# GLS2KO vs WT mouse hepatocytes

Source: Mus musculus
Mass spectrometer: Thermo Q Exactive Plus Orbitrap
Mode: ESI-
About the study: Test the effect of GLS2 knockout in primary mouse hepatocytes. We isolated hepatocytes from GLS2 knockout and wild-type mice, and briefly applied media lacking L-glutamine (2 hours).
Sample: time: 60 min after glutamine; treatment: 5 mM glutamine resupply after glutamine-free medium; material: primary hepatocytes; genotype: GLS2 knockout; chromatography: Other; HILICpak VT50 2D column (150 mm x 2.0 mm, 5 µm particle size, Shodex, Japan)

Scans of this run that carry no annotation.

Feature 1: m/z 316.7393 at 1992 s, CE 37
72.8941	1
88.9237	1
90.0886	1
112.9857	14
117.0032	1
124.0859	1
126.9050	22
253.2016	1
316.7397	100

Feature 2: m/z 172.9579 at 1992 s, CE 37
75.0087	100
154.9476	35
172.9575	3

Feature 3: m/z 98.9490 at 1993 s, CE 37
82.9541	5
98.9491	100

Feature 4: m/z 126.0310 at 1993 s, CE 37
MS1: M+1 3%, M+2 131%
72.5500	44
105.9709	41
110.0169	41
126.0313	100

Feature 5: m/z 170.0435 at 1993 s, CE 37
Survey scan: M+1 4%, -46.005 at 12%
53.6059	6
62.2001	5
75.9917	6
81.1408	6
89.2567	6
90.1978	6
102.0560	100
118.4123	6
133.8076	6

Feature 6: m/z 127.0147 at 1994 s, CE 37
126.9051	100

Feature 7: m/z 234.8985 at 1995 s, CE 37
61.0905	3
85.0044	36
126.9052	100
148.8612	3
192.2116	3

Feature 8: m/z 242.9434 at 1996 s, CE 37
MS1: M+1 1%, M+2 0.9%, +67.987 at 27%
118.9664	16
146.9612	60
166.8267	4
174.9563	100
217.1293	4

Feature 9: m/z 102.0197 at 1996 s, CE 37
50.5597	15
63.8327	17
71.2545	100
72.7378	22

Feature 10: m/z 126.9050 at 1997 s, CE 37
126.9051	100

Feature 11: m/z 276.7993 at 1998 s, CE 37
126.9051	100
276.7995	86

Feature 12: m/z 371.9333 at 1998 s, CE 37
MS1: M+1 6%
53.4394	3
81.3033	3
87.2221	4
126.9052	100
128.7057	3
133.7835	3
214.2750	3
244.2193	3
294.9337	3

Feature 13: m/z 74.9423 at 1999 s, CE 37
72.9932	100

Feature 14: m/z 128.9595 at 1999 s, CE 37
69.3148	15
70.9628	100
97.3836	26
100.5063	13
104.1053	13
108.4950	12
114.0829	14
120.4839	15

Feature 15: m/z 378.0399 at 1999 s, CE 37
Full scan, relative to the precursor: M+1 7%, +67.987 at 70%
104.1264	39
112.9856	100
118.8707	37
159.0565	42
165.1897	37
238.7554	41
242.0643	47

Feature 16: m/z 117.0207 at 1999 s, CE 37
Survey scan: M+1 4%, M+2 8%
60.9912	7
73.0295	87
90.0095	9
117.0207	100

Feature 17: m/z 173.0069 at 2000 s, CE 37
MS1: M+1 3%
75.0088	100
154.9478	28

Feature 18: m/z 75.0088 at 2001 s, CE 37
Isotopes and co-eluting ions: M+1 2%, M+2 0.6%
71.6966	1
72.9932	7
75.0089	100

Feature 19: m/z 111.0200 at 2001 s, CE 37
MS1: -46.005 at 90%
63.2928	100
92.3587	91
105.6911	84

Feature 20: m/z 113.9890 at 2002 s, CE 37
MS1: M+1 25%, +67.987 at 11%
57.4232	50
67.9669	49
70.9502	56
72.2960	100
92.6070	55
94.1769	65

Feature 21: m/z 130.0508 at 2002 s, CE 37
62.8433	73
72.7545	100
88.0405	83
121.8014	89

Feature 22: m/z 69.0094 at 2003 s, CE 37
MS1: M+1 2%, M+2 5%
50.7331	3
55.0613	4
58.1484	4
59.9033	4
69.0095	100

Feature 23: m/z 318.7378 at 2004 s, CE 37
73.0423	3
126.9050	25
260.3073	2
292.0351	2
318.7379	100

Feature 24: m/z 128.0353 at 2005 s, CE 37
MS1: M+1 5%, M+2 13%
70.9381	52
82.0298	7
120.1747	7
128.0357	100

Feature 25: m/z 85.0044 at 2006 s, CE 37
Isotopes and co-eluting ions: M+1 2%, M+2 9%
57.9931	7
72.2275	2
85.0043	100

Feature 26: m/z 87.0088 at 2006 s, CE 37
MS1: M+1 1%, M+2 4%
66.0336	83
71.6336	90
74.7660	84
81.3200	100
83.0606	98

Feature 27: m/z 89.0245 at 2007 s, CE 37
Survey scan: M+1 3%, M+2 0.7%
59.1305	2
71.0138	4
78.6460	2
89.0244	100

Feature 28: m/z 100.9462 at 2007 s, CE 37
80.0264	2
84.9513	3
96.9972	2
100.9461	100

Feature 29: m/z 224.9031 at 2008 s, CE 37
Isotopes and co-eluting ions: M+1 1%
126.9049	100
224.9022	3

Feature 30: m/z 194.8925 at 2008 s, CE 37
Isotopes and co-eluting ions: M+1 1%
126.9051	100
194.8928	3

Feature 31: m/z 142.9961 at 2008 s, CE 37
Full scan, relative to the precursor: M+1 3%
51.3479	4
57.2518	3
75.0087	100
128.2165	3
129.3569	4

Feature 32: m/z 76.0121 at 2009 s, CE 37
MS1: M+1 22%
55.2763	8
59.7792	7
60.0953	8
76.0121	100

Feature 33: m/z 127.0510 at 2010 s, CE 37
126.9051	100

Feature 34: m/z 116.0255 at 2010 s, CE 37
52.2766	8
54.7054	9
68.1678	9
81.7227	8
89.0146	62
101.6417	9
116.0257	100

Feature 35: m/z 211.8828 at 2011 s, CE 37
50.9586	5
72.3516	5
72.3551	7
79.6963	4
100.9582	4
103.5107	4
118.6890	4
126.9052	100
157.3899	5

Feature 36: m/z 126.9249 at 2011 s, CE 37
126.9052	100
127.0499	1

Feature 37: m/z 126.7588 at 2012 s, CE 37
126.9052	100

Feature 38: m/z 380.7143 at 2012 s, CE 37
126.9050	100
380.7149	11

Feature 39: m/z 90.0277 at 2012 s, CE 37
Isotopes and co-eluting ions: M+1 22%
53.9144	61
73.2050	97
75.5307	71
83.0198	73
90.0281	100

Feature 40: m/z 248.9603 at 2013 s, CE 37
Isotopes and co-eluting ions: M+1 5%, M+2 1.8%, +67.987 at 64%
72.1251	7
72.5727	10
90.5702	6
98.9492	38
112.9858	100
120.4793	8
122.2580	7
122.2771	6
